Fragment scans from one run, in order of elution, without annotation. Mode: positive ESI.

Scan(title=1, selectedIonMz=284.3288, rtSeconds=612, x=np.array([158.154, 218.027, 174.005, 148.000, 268.191, 146.960, 251.195, 282.219, 144.087, 189.129, 266.286]), h=np.array([1000, 983, 881, 746, 746, 712, 712, 644, 627, 627, 593]))

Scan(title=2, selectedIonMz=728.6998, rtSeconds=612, x=np.array([391.284, 392.284, 413.266, 360.324, 393.297, 394.289, 698.440, 391.900, 507.910, 158.973, 133.084, 160.966, 280.157, 725.173, 626.428, 288.160, 632.398, 288.119, 621.839, 660.792, 725.794, 261.137]), h=np.array([1000, 185, 63, 51, 50, 50, 47, 43, 43, 41, 40, 40, 40, 40, 39, 38, 38, 37, 37, 37, 37, 36]))

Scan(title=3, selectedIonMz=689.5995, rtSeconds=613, x=np.array([158.961, 687.384, 247.211, 403.950, 625.879, 226.956, 242.959, 258.286, 244.842, 430.916, 523.203, 473.897, 496.831, 422.842, 686.489, 236.930, 647.453, 687.471, 107.963, 359.226, 420.890, 429.381]), h=np.array([1000, 846, 800, 800, 800, 754, 754, 754, 738, 693, 677, 662, 662, 646, 646, 631, 631, 631, 615, 615, 615, 615]))

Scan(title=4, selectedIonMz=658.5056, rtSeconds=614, x=np.array([246.146, 274.149, 229.151, 456.856, 487.269, 486.287, 599.421, 229.128, 200.145, 215.151, 228.141, 427.265, 598.400, 524.829, 293.156, 241.120, 656.541, 379.922, 435.194, 655.500, 656.508, 375.171]), h=np.array([1000, 976, 809, 667, 667, 651, 619, 587, 556, 547, 524, 524, 516, 460, 444, 421, 413, 405, 397, 397, 397, 389]))

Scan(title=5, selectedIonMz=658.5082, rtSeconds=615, x=np.array([274.143, 374.167, 246.151, 598.412, 546.300, 314.133, 150.132, 228.143, 292.158, 538.385, 256.135, 486.282, 158.962, 226.951, 487.281, 310.163, 174.067, 231.134, 427.277, 227.209, 247.158, 230.128]), h=np.array([1000, 835, 828, 821, 772, 764, 736, 678, 657, 657, 600, 600, 586, 536, 528, 464, 443, 414, 407, 393, 393, 378]))

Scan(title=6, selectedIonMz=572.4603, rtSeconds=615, x=np.array([569.313, 248.129, 266.136, 202.123, 570.320, 400.247, 175.112, 512.370, 230.115, 427.296, 249.131, 513.372, 348.144, 185.135, 226.959, 570.463, 303.150, 411.232, 383.237, 485.177, 205.156, 267.144]), h=np.array([1000, 627, 476, 468, 444, 417, 405, 373, 353, 349, 318, 266, 254, 238, 210, 210, 194, 191, 186, 186, 183, 183]))

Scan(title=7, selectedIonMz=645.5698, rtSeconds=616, x=np.array([226.950, 642.449, 643.342, 544.221, 625.513, 105.071, 343.858, 320.869, 541.852, 163.073, 235.132, 443.152, 481.409, 573.944, 300.888, 643.527, 168.042, 240.909, 294.946, 301.209, 306.893, 529.024]), h=np.array([1000, 900, 763, 725, 675, 625, 625, 563, 563, 550, 550, 550, 550, 550, 538, 538, 525, 525, 525, 525, 525, 525]))

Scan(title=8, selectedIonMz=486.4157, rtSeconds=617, x=np.array([484.372, 374.229, 427.293, 371.228, 484.793, 271.128, 444.363, 352.979, 148.110, 427.167, 461.077, 312.079, 265.960, 375.238, 158.959, 216.923, 308.885, 483.320, 226.946, 449.339, 482.203, 168.114]), h=np.array([1000, 948, 909, 779, 779, 740, 727, 675, 662, 662, 636, 623, 610, 610, 597, 585, 585, 585, 571, 571, 558, 545]))

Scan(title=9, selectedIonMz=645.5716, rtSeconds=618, x=np.array([643.443, 235.129, 626.029, 134.077, 477.309, 643.356, 537.270, 640.954, 217.926, 357.201, 171.037, 621.328, 302.114, 287.192, 362.918, 329.184, 427.245, 184.888, 265.964, 472.374, 537.995, 566.914]), h=np.array([1000, 926, 803, 740, 740, 740, 728, 679, 642, 642, 605, 568, 556, 543, 543, 531, 531, 506, 506, 506, 506, 506]))

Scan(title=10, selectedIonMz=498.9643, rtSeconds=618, x=np.array([226.952, 362.921, 158.963, 430.917, 496.317, 495.569, 496.569, 333.720, 337.164, 474.786, 496.367, 246.947, 497.349, 265.958, 397.126, 425.306, 456.130, 432.990, 459.114, 225.012, 319.132, 157.131]), h=np.array([1000, 396, 369, 229, 143, 136, 134, 105, 103, 101, 101, 96, 96, 94, 94, 92, 92, 90, 90, 88, 88, 86]))

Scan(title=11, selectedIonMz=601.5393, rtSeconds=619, x=np.array([226.951, 430.910, 599.410, 431.178, 83.907, 562.701, 158.961, 263.132, 445.858, 122.095, 174.016, 221.125, 329.235, 537.275, 243.926, 364.922, 133.083, 284.283, 333.945, 465.219, 598.390, 180.184]), h=np.array([1000, 597, 560, 500, 433, 388, 358, 358, 351, 343, 343, 343, 336, 321, 314, 306, 299, 299, 291, 291, 291, 284]))

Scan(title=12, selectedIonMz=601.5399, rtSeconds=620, x=np.array([430.920, 362.931, 226.949, 150.127, 271.149, 400.790, 449.217, 268.218, 599.414, 565.854, 299.216, 398.856, 375.084, 477.126, 392.945, 469.343, 280.761, 349.187, 498.813, 598.528, 433.334, 516.268]), h=np.array([1000, 528, 512, 504, 441, 433, 433, 402, 402, 378, 370, 370, 362, 347, 339, 339, 331, 331, 323, 323, 315, 299]))

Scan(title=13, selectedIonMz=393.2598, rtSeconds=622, x=np.array([329.241, 391.323, 150.029, 149.025, 189.059, 158.967, 375.318, 183.028, 226.956, 391.275, 105.046, 335.138, 257.108, 391.180, 315.071, 325.063, 280.154, 137.121, 279.162]), h=np.array([1000, 856, 747, 723, 675, 639, 602, 578, 542, 542, 530, 506, 494, 494, 470, 470, 458, 422, 422]))

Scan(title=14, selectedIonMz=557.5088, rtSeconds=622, x=np.array([555.306, 329.205, 237.109, 554.887, 420.883, 133.987, 307.872, 232.976, 515.331, 199.172, 284.930, 555.386, 555.595, 494.302, 553.824, 554.370, 353.203, 517.326, 218.919, 430.909, 469.209, 503.418]), h=np.array([1000, 696, 684, 684, 646, 633, 607, 582, 582, 557, 557, 557, 557, 532, 532, 532, 519, 519, 506, 481, 481, 481]))

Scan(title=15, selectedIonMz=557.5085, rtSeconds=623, x=np.array([555.368, 420.884, 520.363, 132.987, 141.130, 237.116, 554.326, 227.955, 214.949, 524.352, 238.911, 538.997, 421.901, 546.004, 554.886, 430.914, 554.387, 443.835, 265.961, 555.845, 216.919, 275.214]), h=np.array([1000, 859, 845, 831, 803, 760, 718, 704, 676, 676, 662, 662, 648, 648, 648, 620, 620, 605, 591, 591, 577, 577]))

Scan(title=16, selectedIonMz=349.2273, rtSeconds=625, x=np.array([347.257, 347.129, 265.965, 240.267, 259.947, 145.101, 164.928, 347.220, 347.316]), h=np.array([1000, 656, 567, 511, 511, 500, 444, 389, 389]))

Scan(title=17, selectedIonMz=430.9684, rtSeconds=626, x=np.array([226.951, 429.317, 428.280, 375.218, 52.049, 152.961, 312.303, 429.161, 428.727, 279.149, 305.102, 363.186, 313.297, 133.085, 228.948, 429.206, 227.956, 428.192, 184.893, 225.773, 158.962, 428.439]), h=np.array([1000, 221, 100, 97, 94, 94, 94, 84, 81, 76, 74, 74, 73, 68, 66, 66, 65, 65, 63, 63, 61, 61]))

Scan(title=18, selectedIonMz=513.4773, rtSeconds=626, x=np.array([226.951, 471.110, 158.964, 510.592, 242.911, 227.952, 511.355, 287.148, 172.121, 376.250, 511.421, 283.320, 470.818, 307.900, 473.079, 445.790, 362.963, 378.916, 379.904, 184.888, 195.992, 243.937]), h=np.array([1000, 426, 410, 369, 337, 300, 295, 274, 258, 258, 253, 242, 242, 232, 232, 226, 221, 221, 221, 210, 210, 210]))

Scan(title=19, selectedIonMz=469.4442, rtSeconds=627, x=np.array([467.536, 427.285, 172.121, 265.962, 347.104, 467.235, 467.302, 116.056, 466.825, 351.209, 129.985, 195.073, 291.073, 428.282, 429.321, 160.980, 365.104, 424.441, 172.989, 320.833, 401.946, 429.290]), h=np.array([1000, 633, 606, 569, 550, 532, 523, 505, 495, 468, 459, 450, 450, 450, 440, 431, 422, 422, 394, 385, 385, 385]))

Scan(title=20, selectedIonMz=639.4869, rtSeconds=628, x=np.array([577.467, 569.306, 529.806, 479.263, 368.954, 132.986, 135.009, 558.978, 191.150, 439.953, 433.263, 578.495, 637.538, 525.345, 265.954, 284.286, 363.938, 436.941, 283.260, 447.270, 484.333, 580.843]), h=np.array([1000, 893, 690, 654, 643, 631, 583, 583, 571, 559, 547, 547, 547, 536, 500, 500, 500, 500, 488, 488, 476, 476]))

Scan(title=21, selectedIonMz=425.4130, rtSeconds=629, x=np.array([202.086, 337.120, 229.261, 423.227, 219.096, 207.884, 299.078, 314.221, 358.135, 365.131, 385.159, 165.106, 257.160, 283.200, 135.079, 299.230, 361.233]), h=np.array([1000, 806, 742, 710, 693, 661, 661, 645, 645, 645, 645, 613, 597, 597, 565, 565, 565]))

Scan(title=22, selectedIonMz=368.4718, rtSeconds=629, x=np.array([184.891, 329.170, 282.277, 299.109, 232.975, 254.248, 283.255, 190.979, 247.122, 252.876, 301.174, 166.054, 311.131, 186.888, 226.743, 303.166]), h=np.array([1000, 982, 945, 870, 852, 815, 797, 723, 723, 723, 723, 704, 704, 667, 667, 667]))

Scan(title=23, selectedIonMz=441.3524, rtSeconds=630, x=np.array([438.248, 441.359, 439.240, 158.964, 351.209, 306.895, 261.174, 131.091, 439.336, 333.142, 236.990, 275.125, 193.108, 349.095, 308.886, 373.179, 406.222, 283.180, 427.307, 255.087, 423.323, 399.190]), h=np.array([1000, 924, 807, 739, 597, 563, 487, 479, 437, 395, 387, 387, 370, 370, 361, 353, 344, 336, 336, 328, 328, 319]))

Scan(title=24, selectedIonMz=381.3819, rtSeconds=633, x=np.array([379.188, 107.967, 133.086, 184.897, 363.309, 343.135, 167.105, 379.297, 226.952, 279.134, 333.215, 140.970, 219.905, 314.137, 371.229, 252.886, 177.109, 245.062, 374.210, 136.968, 152.804, 362.918]), h=np.array([1000, 640, 570, 570, 570, 546, 535, 535, 511, 511, 511, 500, 488, 488, 488, 477, 465, 465, 453, 442, 442, 442]))

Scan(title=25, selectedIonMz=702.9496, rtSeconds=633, x=np.array([430.914, 226.949, 158.963, 566.889, 498.901, 228.954, 362.926, 431.916, 492.263, 226.268, 283.194, 432.912, 634.896, 368.146, 701.390, 233.144, 285.062, 639.410, 265.965, 442.336, 443.304, 462.327]), h=np.array([1000, 638, 362, 340, 307, 161, 159, 142, 131, 118, 118, 118, 115, 113, 113, 111, 109, 105, 102, 100, 98, 96]))

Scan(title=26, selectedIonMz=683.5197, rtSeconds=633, x=np.array([158.964, 552.338, 265.968, 244.135, 219.026, 216.923, 424.003, 548.855, 408.910, 258.160, 254.887, 268.117, 411.118, 651.400, 236.997, 266.101, 269.145, 275.234, 223.160, 617.413, 619.432, 148.113]), h=np.array([1000, 690, 655, 621, 609, 598, 563, 563, 552, 540, 517, 517, 517, 517, 506, 506, 506, 494, 471, 471, 471, 460]))

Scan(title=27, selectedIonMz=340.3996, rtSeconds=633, x=np.array([271.127, 251.234, 119.056, 280.142, 135.003, 273.142, 236.143, 293.097]), h=np.array([1000, 907, 871, 759, 741, 741, 685, 648]))

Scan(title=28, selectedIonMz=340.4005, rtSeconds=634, x=np.array([281.245, 327.186, 135.007, 325.193, 215.054, 338.330, 163.902, 136.003, 255.125, 336.404, 173.859, 188.775, 323.169, 270.311]), h=np.array([1000, 952, 791, 774, 758, 710, 694, 678, 678, 661, 613, 613, 597, 564]))

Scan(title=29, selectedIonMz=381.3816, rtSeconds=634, x=np.array([379.180, 215.068, 226.947, 175.007, 284.109, 379.250, 158.963, 337.178, 208.145, 175.954, 247.805, 379.327, 379.134]), h=np.array([1000, 576, 505, 495, 465, 465, 444, 434, 424, 384, 364, 364, 303]))

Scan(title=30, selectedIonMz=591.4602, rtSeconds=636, x=np.array([589.445, 525.286, 456.839, 173.077, 165.053, 184.889, 480.269, 573.389, 589.277, 363.175, 481.279, 479.258, 252.881, 419.242, 167.069, 453.186, 588.562, 388.849, 157.126, 226.950, 171.065, 409.159]), h=np.array([1000, 957, 929, 865, 723, 688, 525, 504, 468, 454, 440, 433, 419, 390, 383, 376, 348, 340, 333, 319, 312, 312]))

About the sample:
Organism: Cyanobacteria
Instrument: maXis
Study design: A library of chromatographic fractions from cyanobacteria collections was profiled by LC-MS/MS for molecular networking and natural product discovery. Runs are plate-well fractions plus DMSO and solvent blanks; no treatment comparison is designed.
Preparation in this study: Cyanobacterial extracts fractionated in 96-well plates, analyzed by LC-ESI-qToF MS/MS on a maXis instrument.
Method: LC-ESI-qToF MS/MS, maXis
Data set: Cyanobacteria
